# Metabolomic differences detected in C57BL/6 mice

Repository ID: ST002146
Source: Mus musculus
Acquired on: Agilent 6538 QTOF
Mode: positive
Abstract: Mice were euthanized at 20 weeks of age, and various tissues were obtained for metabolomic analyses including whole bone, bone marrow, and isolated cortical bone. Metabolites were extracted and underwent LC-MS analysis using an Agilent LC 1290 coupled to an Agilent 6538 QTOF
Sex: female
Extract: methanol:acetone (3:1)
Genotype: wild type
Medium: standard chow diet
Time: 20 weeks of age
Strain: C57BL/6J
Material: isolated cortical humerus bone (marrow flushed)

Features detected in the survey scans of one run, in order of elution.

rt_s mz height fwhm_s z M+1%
463 300.868 1.4e3 48 - -
463 254.866 1.4e3 18 - -
463 179.909 1.1e3 27 - -
465 437.190 2.1e3 14 - -
465 305.148 1.9e3 25 - -
465 150.933 1.6e3 50 - -
465 689.901 1.4e3 11 - -
465 192.908 1.2e3 30 - -
466 156.074 1.9e3 65 - -
466 161.101 1.7e3 19 - -
467 161.106 1.6e3 26 - -
467 129.929 1.5e3 26 - -
467 151.935 1.1e3 14 - -
469 116.106 1.5e3 15 - -
469 422.825 1.1e3 10 - -
470 221.874 2.5e3 68 - -
470 335.860 1.9e3 37 - -
470 323.221 1.4e3 84 - -
471 266.874 1.6e3 20 - -
471 215.124 1.4e3 14 - -
471 305.841 1.1e3 31 - -
474 141.953 5.5e3 52 - -
474 152.901 3.3e3 193 - -
474 223.030 2.1e3 22 - -
474 254.965 1.5e3 19 - -
474 289.155 1.3e3 8 - -
475 483.920 3.7e3 5 3 63
475 245.013 3.7e3 25 - -
475 178.884 3.2e3 18 - -
475 714.394 2.8e3 10 - -
475 291.187 1.2e3 23 - -
475 176.141 1.1e3 30 - -
475 132.899 1.0e3 12 - -
477 349.176 1.3e3 16 - -
477 180.885 1.2e3 15 - -
477 323.971 1.1e3 18 - -
478 144.923 2.8e3 31 - -
478 157.891 1.2e3 10 - -
478 262.129 1.2e3 12 - -
478 283.874 1.2e3 33 - -
